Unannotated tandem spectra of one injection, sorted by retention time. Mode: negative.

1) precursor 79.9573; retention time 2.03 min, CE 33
Mass = 77.967,79.957
height = 0.01,1.00

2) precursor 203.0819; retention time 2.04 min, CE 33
Mass = 59.014,61.988,142.930,143.928,159.034,174.993,175.052,201.071,203.085
height = 1.00,0.26,0.03,0.11,0.07,0.13,0.05,0.03,0.45

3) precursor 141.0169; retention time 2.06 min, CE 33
Mass = 59.014,141.017
height = 1.00,0.08

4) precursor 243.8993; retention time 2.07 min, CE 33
Mass = 61.988,197.906,202.079,203.086,243.899
height = 1.00,0.26,0.12,0.06,0.69

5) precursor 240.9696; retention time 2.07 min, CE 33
Mass = 59.014,61.988,196.980,202.079,203.086,240.970
height = 1.00,0.11,0.05,0.11,0.05,0.29

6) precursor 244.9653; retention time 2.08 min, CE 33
Mass = 59.014,61.988,106.919,152.911,198.904,200.976,202.079,203.048,203.086,244.965
height = 0.58,0.40,0.43,0.30,1.00,0.03,0.19,0.03,0.08,0.17

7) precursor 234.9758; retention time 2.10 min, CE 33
Mass = 59.014,131.973,175.963,190.986,202.079,203.086,234.976
height = 1.00,0.05,0.05,0.05,0.08,0.04,0.29

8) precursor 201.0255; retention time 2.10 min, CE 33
Mass = 59.014,61.988,141.932,157.036,159.015,201.026
height = 1.00,0.06,0.05,0.05,0.03,0.55

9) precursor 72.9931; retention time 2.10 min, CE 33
Mass = 72.993,73.029
height = 0.23,1.00

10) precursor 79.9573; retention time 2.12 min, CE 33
Mass = 79.957,80.002
height = 1.00,0.22

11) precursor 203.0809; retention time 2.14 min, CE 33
Mass = 59.014,61.988,117.929,143.928,159.033,174.993,175.051
height = 1.00,0.33,0.03,0.08,0.03,0.11,0.07

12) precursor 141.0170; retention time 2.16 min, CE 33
Mass = 59.014,141.017
height = 1.00,0.09

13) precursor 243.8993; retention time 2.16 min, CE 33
Mass = 59.014,61.988,197.906,202.079,203.086,243.899
height = 0.03,1.00,0.29,0.15,0.07,0.87

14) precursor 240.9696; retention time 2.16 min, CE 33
Mass = 59.014,61.988,196.980,202.079,203.087,240.969
height = 1.00,0.09,0.06,0.10,0.04,0.29

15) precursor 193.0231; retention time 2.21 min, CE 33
Mass = 111.020,146.863
height = 1.00,0.08

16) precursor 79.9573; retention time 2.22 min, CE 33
Mass = 79.957,80.002
height = 1.00,0.26

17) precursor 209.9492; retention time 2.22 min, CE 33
Mass = 61.988,84.991,202.079,203.086,209.949
height = 1.00,0.05,0.17,0.07,0.92

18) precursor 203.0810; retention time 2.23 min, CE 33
Mass = 59.014,61.988,117.930,143.928,159.034,160.976,161.012,174.992,175.051,175.906
height = 1.00,0.32,0.04,0.08,0.04,0.04,0.04,0.12,0.04,0.06

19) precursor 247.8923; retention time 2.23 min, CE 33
Mass = 61.988,63.993,134.047,201.900,202.079,203.087,247.893
height = 1.00,0.06,0.07,0.19,0.47,0.23,0.64

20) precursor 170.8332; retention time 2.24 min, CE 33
Mass = 61.988,111.021,141.046,143.062,144.046,170.833
height = 0.03,0.08,0.03,0.04,0.08,1.00

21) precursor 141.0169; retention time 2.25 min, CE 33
Mass = 59.014,141.017
height = 1.00,0.09

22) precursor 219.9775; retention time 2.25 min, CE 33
Mass = 59.014,61.988,116.952,127.890,160.942,173.883,202.079,203.086,219.978
height = 0.06,1.00,0.06,0.03,0.05,0.08,0.19,0.09,0.22

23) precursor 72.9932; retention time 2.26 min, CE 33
Mass = 72.993,73.029
height = 0.88,1.00

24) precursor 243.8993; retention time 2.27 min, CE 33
Mass = 59.014,61.988,197.906,202.079,203.087,243.899
height = 0.05,1.00,0.26,0.13,0.06,0.77

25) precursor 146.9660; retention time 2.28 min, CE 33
Mass = 61.988,146.966
height = 1.00,0.11

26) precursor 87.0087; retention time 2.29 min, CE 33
Mass = 51.364,54.805,73.476,87.009
height = 0.09,0.08,0.07,1.00

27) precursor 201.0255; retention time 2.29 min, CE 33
Mass = 59.014,61.988,141.932,157.036,159.015,201.026
height = 1.00,0.09,0.04,0.05,0.04,0.64

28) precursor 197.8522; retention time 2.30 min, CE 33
Mass = 61.988,197.852
height = 1.00,0.32

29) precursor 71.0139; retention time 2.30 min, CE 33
Mass = 57.519,71.014
height = 0.10,1.00

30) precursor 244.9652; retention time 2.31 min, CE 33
Mass = 59.014,61.988,106.919,152.911,198.904,200.976,202.079,203.087,244.966
height = 1.00,0.37,0.45,0.28,0.97,0.05,0.16,0.07,0.27

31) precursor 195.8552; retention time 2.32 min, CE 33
Mass = 61.988,195.855
height = 1.00,0.30

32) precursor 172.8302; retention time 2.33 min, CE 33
Mass = 59.014,61.988,70.003,127.112,132.981,154.948,172.831
height = 0.07,0.04,0.01,0.02,0.02,0.06,1.00

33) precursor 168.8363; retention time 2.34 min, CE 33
Mass = 72.993,94.910,97.066,168.836
height = 0.03,0.01,0.01,1.00

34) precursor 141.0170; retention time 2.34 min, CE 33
Mass = 59.014,141.017
height = 1.00,0.09

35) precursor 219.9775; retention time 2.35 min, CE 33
Mass = 59.014,61.988,116.953,127.889,160.942,173.882,202.079,219.978
height = 0.06,1.00,0.05,0.04,0.05,0.08,0.07,0.22

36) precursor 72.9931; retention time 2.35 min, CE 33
Mass = 72.993,73.029
height = 1.00,0.06

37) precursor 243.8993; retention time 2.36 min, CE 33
Mass = 59.014,61.988,197.906,202.079,203.087,243.899
height = 0.08,1.00,0.27,0.11,0.05,0.79

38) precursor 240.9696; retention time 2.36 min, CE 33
Mass = 59.014,61.988,196.980,202.079,203.086,240.970
height = 1.00,0.06,0.06,0.10,0.04,0.29

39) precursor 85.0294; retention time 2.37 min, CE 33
Mass = 57.993,85.029
height = 1.00,0.46

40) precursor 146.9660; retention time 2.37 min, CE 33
Mass = 61.988,146.966
height = 1.00,0.12

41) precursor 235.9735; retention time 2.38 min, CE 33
Mass = 59.014,176.960,191.984,202.079,203.087,235.974
height = 1.00,0.03,0.10,0.07,0.03,0.33

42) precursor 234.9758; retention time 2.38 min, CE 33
Mass = 59.014,131.973,175.963,190.986,202.079,203.086,234.976
height = 1.00,0.05,0.06,0.04,0.07,0.04,0.28

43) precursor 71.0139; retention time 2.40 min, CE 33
Mass = 71.014
height = 1.00

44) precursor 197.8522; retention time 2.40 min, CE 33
Mass = 61.988,125.910,197.852
height = 1.00,0.03,0.30

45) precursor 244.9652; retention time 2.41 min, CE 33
Mass = 59.014,61.988,106.918,152.911,198.904,200.975,202.079,203.086,244.965
height = 1.00,0.29,0.29,0.24,0.78,0.06,0.15,0.07,0.29

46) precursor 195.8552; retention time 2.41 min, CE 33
Mass = 61.988,195.855
height = 1.00,0.31

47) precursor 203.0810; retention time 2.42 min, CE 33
Mass = 59.014,61.018,61.988,132.982,143.928,159.034,174.993,175.051
height = 1.00,0.04,0.30,0.03,0.09,0.05,0.11,0.16

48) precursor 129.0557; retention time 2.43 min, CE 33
Mass = 55.019,57.035,67.019,85.030,129.055
height = 0.09,1.00,0.48,0.22,0.80

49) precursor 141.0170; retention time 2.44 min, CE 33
Mass = 59.014,141.017
height = 1.00,0.09

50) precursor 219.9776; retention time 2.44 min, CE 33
Mass = 59.014,61.988,116.953,127.889,160.942,173.883,202.079,203.087,219.978
height = 0.07,1.00,0.06,0.04,0.06,0.08,0.15,0.06,0.21

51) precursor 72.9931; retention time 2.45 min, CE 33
Mass = 72.993,73.029
height = 1.00,0.08

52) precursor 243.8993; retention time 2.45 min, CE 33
Mass = 59.014,61.988,197.906,202.079,203.086,243.899
height = 0.06,1.00,0.24,0.10,0.05,0.81

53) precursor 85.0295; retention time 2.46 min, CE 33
Mass = 57.993,85.030
height = 1.00,0.48

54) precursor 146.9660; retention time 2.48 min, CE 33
Mass = 61.988,146.966
height = 1.00,0.12

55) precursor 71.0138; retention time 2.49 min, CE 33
Mass = 69.907,71.014
height = 0.08,1.00

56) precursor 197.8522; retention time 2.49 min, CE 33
Mass = 61.988,197.852
height = 1.00,0.30

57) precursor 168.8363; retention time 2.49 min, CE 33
Mass = 97.066,116.156,130.947,168.836
height = 0.02,0.01,0.01,1.00

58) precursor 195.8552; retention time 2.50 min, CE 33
Mass = 61.988,81.953,82.961,86.025,108.976,126.003,195.855
height = 1.00,0.12,0.11,0.05,0.04,0.23,0.29

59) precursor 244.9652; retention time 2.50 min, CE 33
Mass = 59.014,61.988,106.919,152.911,198.904,200.975,202.079,203.086,244.966
height = 1.00,0.23,0.22,0.14,0.48,0.06,0.20,0.09,0.28

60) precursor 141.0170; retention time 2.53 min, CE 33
Mass = 59.014,141.017
height = 1.00,0.08

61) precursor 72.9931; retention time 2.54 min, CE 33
Mass = 72.993,73.029
height = 1.00,0.07

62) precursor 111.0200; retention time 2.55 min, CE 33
Mass = 68.026,111.020
height = 0.03,1.00

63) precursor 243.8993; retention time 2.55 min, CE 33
Mass = 59.014,61.988,197.906,202.079,203.086,243.899
height = 0.06,1.00,0.24,0.09,0.05,0.65

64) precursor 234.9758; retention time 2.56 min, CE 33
Mass = 59.014,131.973,175.962,190.986,202.079,203.087,234.976
height = 1.00,0.05,0.06,0.04,0.08,0.04,0.30

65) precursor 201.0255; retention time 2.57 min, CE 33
Mass = 59.014,61.988,141.932,157.036,159.015,201.026
height = 1.00,0.08,0.04,0.04,0.05,0.59

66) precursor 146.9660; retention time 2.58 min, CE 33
Mass = 61.988,146.966
height = 1.00,0.11

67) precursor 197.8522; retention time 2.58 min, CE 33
Mass = 61.988,197.852
height = 1.00,0.29

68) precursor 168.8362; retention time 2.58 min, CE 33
Mass = 97.066,125.097,164.194,168.836
height = 0.01,0.01,0.01,1.00

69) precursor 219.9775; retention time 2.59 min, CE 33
Mass = 59.014,61.988,116.953,160.942,173.882,202.079,203.087,219.978
height = 0.08,1.00,0.05,0.06,0.07,0.18,0.08,0.23

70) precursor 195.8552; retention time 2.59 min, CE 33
Mass = 61.988,126.003,195.855
height = 1.00,0.05,0.29

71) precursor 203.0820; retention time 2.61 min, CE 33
Mass = 59.014,61.988,143.927,158.973,159.034,160.977,161.013,174.993,175.052,203.086
height = 1.00,0.40,0.11,0.03,0.04,0.05,0.04,0.13,0.09,0.39

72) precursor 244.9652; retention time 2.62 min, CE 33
Mass = 59.014,61.988,106.919,152.911,198.904,200.975,202.079,203.087,244.965
height = 1.00,0.25,0.23,0.14,0.49,0.05,0.15,0.07,0.27

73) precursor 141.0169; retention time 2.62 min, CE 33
Mass = 59.014,141.017
height = 1.00,0.09

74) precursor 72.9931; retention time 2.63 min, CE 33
Mass = 72.993,73.030
height = 1.00,0.23

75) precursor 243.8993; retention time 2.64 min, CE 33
Mass = 59.014,61.988,197.906,202.079,203.087,243.899
height = 0.05,1.00,0.27,0.12,0.05,0.66

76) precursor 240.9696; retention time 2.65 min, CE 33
Mass = 59.014,61.988,196.980,202.079,240.970
height = 1.00,0.09,0.06,0.06,0.31

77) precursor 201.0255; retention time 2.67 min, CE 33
Mass = 59.014,61.988,141.932,157.036,159.015,201.025
height = 1.00,0.05,0.06,0.04,0.05,0.60

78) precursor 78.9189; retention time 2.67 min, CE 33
Mass = 78.919,79.018
height = 1.00,0.02

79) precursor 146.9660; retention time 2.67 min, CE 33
Mass = 61.988,146.966
height = 1.00,0.12

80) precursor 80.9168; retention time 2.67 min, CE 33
Mass = 80.917,80.965
height = 1.00,0.02

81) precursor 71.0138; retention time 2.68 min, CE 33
Mass = 56.883,71.014
height = 0.04,1.00

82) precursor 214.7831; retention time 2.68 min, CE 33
Mass = 59.014,61.988,78.919,80.917,168.911,170.973,202.079,203.086,214.783
height = 0.02,0.08,0.47,0.43,0.02,0.02,0.20,0.10,1.00

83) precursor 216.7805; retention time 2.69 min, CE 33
Mass = 59.014,61.988,78.919,80.917,135.045,174.993,202.079,203.086,216.781
height = 1.00,0.05,0.04,0.07,0.04,0.29,0.15,0.07,0.11

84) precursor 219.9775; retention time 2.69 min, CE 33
Mass = 59.014,61.988,116.953,160.942,173.882,202.079,203.087,219.978
height = 0.07,1.00,0.04,0.05,0.04,0.13,0.06,0.22

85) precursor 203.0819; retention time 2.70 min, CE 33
Mass = 59.014,61.988,142.929,143.927,158.974,160.976,161.013,174.992,175.051,203.085
height = 1.00,0.39,0.04,0.15,0.03,0.04,0.04,0.14,0.05,0.29

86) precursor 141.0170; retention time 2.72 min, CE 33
Mass = 59.014,141.017
height = 1.00,0.09

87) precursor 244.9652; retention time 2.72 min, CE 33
Mass = 59.014,61.988,106.918,152.911,198.904,200.976,202.079,203.086,244.965
height = 1.00,0.27,0.19,0.14,0.47,0.06,0.12,0.05,0.28

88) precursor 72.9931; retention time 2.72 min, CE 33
Mass = 72.993,73.029
height = 1.00,0.35

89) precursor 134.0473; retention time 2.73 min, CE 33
Mass = 65.014,66.010,91.055,92.025,93.021,107.024,107.036,134.047
height = 0.01,0.09,0.04,0.03,0.02,0.12,0.12,1.00

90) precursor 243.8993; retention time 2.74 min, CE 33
Mass = 59.013,61.988,197.904,202.079,203.085,243.897
height = 0.05,1.00,0.26,0.08,0.05,0.82

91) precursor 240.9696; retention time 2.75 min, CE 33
Mass = 59.014,61.988,196.980,202.079,240.970
height = 1.00,0.10,0.06,0.06,0.30

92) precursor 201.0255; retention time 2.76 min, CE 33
Mass = 59.014,61.988,141.932,157.036,201.025
height = 1.00,0.07,0.04,0.05,0.57

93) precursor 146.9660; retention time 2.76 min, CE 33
Mass = 61.988,146.966
height = 1.00,0.11

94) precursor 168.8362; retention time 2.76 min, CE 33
Mass = 64.007,94.910,97.066,124.921,168.836
height = 0.01,0.01,0.01,0.01,1.00

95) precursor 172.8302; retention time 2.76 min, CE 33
Mass = 59.014,61.988,62.928,86.979,119.839,132.982,145.049,154.947,172.831
height = 0.05,0.02,0.01,0.01,0.01,0.01,0.01,0.04,1.00

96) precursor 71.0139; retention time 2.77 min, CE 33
Mass = 71.014,71.351
height = 1.00,0.02

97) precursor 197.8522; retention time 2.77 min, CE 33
Mass = 61.988,197.852
height = 1.00,0.30

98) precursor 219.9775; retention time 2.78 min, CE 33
Mass = 59.014,61.988,116.953,160.943,173.882,202.079,203.087,219.978
height = 0.06,1.00,0.05,0.05,0.05,0.09,0.04,0.22

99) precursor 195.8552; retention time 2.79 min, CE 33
Mass = 61.988,195.855
height = 1.00,0.27

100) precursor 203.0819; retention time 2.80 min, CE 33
Mass = 59.014,61.988,143.927,160.976,174.992,175.051,201.071
height = 1.00,0.43,0.09,0.04,0.16,0.05,0.03

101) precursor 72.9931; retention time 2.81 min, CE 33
Mass = 54.078,72.993
height = 0.01,1.00

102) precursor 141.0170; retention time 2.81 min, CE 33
Mass = 59.014,141.017
height = 1.00,0.10

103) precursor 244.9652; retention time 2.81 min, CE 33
Mass = 59.014,61.988,106.918,152.911,198.904,200.976,202.079,203.085,244.965
height = 1.00,0.29,0.25,0.21,0.65,0.06,0.19,0.09,0.30

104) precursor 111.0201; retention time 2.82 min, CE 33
Mass = 68.026,111.020
height = 0.12,1.00

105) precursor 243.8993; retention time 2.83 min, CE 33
Mass = 59.014,61.988,197.905,202.079,203.085,243.898
height = 0.04,1.00,0.21,0.08,0.03,0.74

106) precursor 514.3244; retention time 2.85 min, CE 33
Mass = 61.988,202.079,514.324
height = 1.00,0.04,0.26

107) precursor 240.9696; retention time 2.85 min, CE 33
Mass = 59.014,61.988,196.980,202.079,203.086,240.969
height = 1.00,0.14,0.06,0.06,0.03,0.32

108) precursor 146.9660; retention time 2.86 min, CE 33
Mass = 61.988,146.966
height = 1.00,0.11

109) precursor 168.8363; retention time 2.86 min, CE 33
Mass = 97.020,168.836
height = 0.01,1.00

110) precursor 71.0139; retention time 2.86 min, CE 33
Mass = 50.981,71.014
height = 0.02,1.00

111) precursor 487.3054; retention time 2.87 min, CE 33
Mass = 61.988,202.079,203.087,451.325,487.305
height = 0.02,0.07,0.03,0.01,1.00

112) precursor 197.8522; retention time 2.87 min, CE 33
Mass = 61.988,112.999,197.852
height = 1.00,0.04,0.29

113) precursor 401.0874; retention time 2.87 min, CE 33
Mass = 59.014,121.030,181.066,202.079,203.086,217.003,225.056,313.072,357.059,401.087
height = 0.08,0.86,0.04,0.20,0.08,0.07,0.07,0.37,0.05,1.00

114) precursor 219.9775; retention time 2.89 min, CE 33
Mass = 59.014,61.988,116.953,160.942,173.882,202.079,203.086,219.977
height = 0.06,1.00,0.04,0.04,0.05,0.11,0.06,0.23

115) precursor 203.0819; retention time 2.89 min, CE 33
Mass = 59.014,60.018,61.988,143.927,158.919,160.977,161.013,174.992,201.070,203.086
height = 1.00,0.04,0.48,0.12,0.04,0.06,0.03,0.15,0.03,0.32

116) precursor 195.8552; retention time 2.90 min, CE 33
Mass = 61.988,195.855
height = 1.00,0.29

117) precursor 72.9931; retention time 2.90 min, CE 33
Mass = 50.809,58.054,62.544,72.993
height = 0.02,0.02,0.02,1.00

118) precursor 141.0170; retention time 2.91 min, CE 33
Mass = 59.014,141.017
height = 1.00,0.09

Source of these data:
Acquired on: Thermo Orbitrap Exploris 120
Run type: pooled QC
Sample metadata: chromatography: HILIC; ACQUITY UPLC BEH Amide (150 x 2.1 mm, 1.7 μm); material: Colon
Study: The colon tissues from TIGARf/f mice,DSS-induced TIGARf/f mice,TIGARf/fVil1-Cre mice and DSS-induced TIGARf/fVil1-Cre mice
Repository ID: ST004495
